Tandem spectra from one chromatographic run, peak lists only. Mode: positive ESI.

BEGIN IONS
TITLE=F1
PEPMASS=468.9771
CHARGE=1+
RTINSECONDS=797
468.9771 100
174.0673 49
169.0129 23
175.0751 15
186.0156 9
326.9511 5
300.9713 4
324.0638 3
327.0500 2
341.0663 2
END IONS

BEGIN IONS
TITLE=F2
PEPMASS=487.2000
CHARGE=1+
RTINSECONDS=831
297.1200 100
383.1569 67
296.1177 66
295.1147 64
301.1148 61
487.2025 51
209.0779 46
195.0623 41
299.1094 41
300.1128 41
END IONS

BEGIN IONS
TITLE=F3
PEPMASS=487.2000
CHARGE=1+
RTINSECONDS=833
297.1201 100
295.1145 71
383.1568 70
296.1182 67
301.1153 61
487.2016 54
209.0783 49
299.1098 46
300.1131 46
195.0625 45
END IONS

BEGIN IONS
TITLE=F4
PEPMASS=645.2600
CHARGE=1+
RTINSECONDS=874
281.0992 100
282.1028 77
283.1045 65
369.1411 62
195.0626 59
368.1396 52
367.1361 48
299.1100 32
455.1773 31
387.1522 28
END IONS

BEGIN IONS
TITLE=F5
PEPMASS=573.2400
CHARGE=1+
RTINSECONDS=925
297.1203 100
295.1149 95
296.1182 94
383.1567 84
195.0624 77
281.0991 76
282.1026 70
283.1043 70
209.0780 63
382.1549 59
END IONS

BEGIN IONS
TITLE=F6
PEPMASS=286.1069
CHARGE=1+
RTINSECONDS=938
268.0964 100
266.0706 17
END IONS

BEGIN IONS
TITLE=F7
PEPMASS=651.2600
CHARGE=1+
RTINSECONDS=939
337.1236 100
336.1203 69
338.1261 65
309.0899 2
END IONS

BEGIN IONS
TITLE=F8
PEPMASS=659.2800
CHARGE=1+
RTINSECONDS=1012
281.0994 100
282.1028 73
295.1150 69
195.0625 61
296.1184 59
283.1046 55
383.1576 51
381.1518 39
297.1201 38
382.1546 37
END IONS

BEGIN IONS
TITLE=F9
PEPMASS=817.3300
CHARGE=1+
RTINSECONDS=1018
281.0989 100
367.1355 62
282.1024 59
368.1389 53
195.0622 41
369.1412 37
283.1041 36
455.1773 23
454.1759 22
299.1093 21
END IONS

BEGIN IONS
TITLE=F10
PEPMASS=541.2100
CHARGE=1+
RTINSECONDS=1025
281.0990 100
283.1041 90
369.1407 90
282.1023 89
541.2133 57
455.1766 52
195.0621 50
368.1384 47
367.1343 35
196.0653 23
END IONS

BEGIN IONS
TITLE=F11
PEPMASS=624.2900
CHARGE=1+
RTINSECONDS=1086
526.3108 100
508.3007 35
156.1016 21
434.2634 11
452.2719 11
490.2900 9
147.1165 4
624.2850 4
525.3143 3
138.0914 3
END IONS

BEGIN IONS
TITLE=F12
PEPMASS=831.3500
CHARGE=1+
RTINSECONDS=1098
281.0992 100
282.1024 60
195.0625 49
367.1356 46
295.1147 41
368.1395 39
283.1040 35
369.1406 32
381.1507 29
209.0778 25
END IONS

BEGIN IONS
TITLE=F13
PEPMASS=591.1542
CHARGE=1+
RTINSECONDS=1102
429.2810 100
371.2394 27
591.1533 16
139.0727 10
155.0677 10
213.1092 10
329.1924 8
499.1508 8
313.1978 7
427.2655 6
END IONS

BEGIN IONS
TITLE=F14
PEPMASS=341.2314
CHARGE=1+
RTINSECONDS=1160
341.2285 100
267.1722 10
309.1834 10
133.1003 8
267.1355 7
173.1319 6
281.1517 6
221.1319 6
107.0849 6
149.0225 6
END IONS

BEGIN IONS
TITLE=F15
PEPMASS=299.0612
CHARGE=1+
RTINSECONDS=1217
243.1366 100
239.1427 95
285.0279 89
239.1800 86
281.1887 77
95.0850 77
122.0703 76
159.1161 76
284.1529 70
253.1926 65
END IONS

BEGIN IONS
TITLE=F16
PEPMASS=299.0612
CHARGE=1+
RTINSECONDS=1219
197.1313 100
281.1883 91
211.1472 81
284.1541 77
183.1160 73
239.1405 72
279.0778 72
271.1113 66
225.0899 64
239.1046 63
END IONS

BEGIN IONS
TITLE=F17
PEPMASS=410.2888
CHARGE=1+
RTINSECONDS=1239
249.1115 100
207.1011 21
281.1378 6
407.9977 4
267.1235 3
86.9168 3
146.0617 3
401.6512 2
290.1427 2
57.0700 2
END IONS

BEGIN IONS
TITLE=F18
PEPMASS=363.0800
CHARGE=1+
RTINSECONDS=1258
363.0771 100
348.0536 5
195.1001 2
359.9952 2
235.1104 2
133.0997 2
107.0840 1
239.1018 1
221.1289 1
197.1319 1
END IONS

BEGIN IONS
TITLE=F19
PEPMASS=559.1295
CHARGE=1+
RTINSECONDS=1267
559.1312 100
109.0997 12
425.2159 8
459.6893 8
185.8627 7
159.0783 7
147.1163 7
295.3245 7
244.2893 6
432.1454 6
END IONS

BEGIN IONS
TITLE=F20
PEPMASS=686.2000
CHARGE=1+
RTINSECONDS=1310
91.0570 100
361.0254 97
359.0282 80
167.0552 58
225.0422 45
360.0284 45
239.0946 43
299.0621 29
301.0581 22
149.0445 19
END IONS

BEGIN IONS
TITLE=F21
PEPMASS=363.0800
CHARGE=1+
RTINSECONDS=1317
363.0772 100
348.0513 3
236.1535 2
345.0641 2
249.1261 2
359.9984 2
108.1387 1
314.3077 1
265.8275 1
294.9659 1
END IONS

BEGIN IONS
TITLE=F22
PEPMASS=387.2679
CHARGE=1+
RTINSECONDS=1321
387.2679 100
223.1104 24
383.9970 23
275.1419 20
97.1005 15
140.9188 10
299.7497 9
235.1482 9
130.0680 8
311.3658 8
END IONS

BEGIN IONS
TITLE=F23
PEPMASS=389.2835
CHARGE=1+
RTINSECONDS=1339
389.2868 100
374.2621 14
239.1430 14
123.1166 12
319.2059 11
119.0855 10
81.0698 10
223.1114 10
263.1438 9
181.1004 8
END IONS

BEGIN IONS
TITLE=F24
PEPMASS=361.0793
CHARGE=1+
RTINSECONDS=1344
361.0752 100
116.0525 11
231.9697 5
346.0547 4
88.0209 3
91.9058 3
277.2061 2
75.9425 2
121.9742 2
340.0530 2
END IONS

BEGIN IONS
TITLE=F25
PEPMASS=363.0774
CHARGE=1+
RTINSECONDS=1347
363.0774 100
251.0455 5
348.0518 4
86.0084 2
353.9554 2
301.9230 2
339.1772 2
82.0595 2
70.9441 2
84.0098 2
END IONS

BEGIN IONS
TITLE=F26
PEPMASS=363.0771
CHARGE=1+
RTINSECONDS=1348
363.0775 100
251.0473 8
348.0509 4
250.7806 2
102.0846 2
117.0805 2
92.9638 2
223.9706 2
257.9089 2
128.1275 2
END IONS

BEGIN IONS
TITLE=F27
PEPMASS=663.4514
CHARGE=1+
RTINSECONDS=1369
495.2647 100
439.2023 75
383.1402 27
551.3254 8
327.0774 6
413.6681 2
330.9927 2
249.8383 2
166.9091 2
350.0251 2
END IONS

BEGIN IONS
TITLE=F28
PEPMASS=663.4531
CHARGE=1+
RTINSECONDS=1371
495.2649 100
439.2023 82
383.1400 26
551.3270 6
327.0772 4
307.1084 2
END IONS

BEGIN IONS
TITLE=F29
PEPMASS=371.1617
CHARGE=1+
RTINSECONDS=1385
371.1628 100
255.0825 10
89.0596 7
329.1895 5
167.1180 5
94.0600 5
167.1999 5
136.9465 5
93.0640 4
243.1089 4
END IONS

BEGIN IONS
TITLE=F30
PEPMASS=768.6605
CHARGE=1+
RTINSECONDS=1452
376.3205 100
126.0548 36
768.6622 12
358.3069 8
97.1003 8
348.3224 7
111.1157 5
498.0169 4
223.0970 4
724.7936 4
END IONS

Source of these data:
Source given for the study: environmental samples
Acquired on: Q Exactive
Preparation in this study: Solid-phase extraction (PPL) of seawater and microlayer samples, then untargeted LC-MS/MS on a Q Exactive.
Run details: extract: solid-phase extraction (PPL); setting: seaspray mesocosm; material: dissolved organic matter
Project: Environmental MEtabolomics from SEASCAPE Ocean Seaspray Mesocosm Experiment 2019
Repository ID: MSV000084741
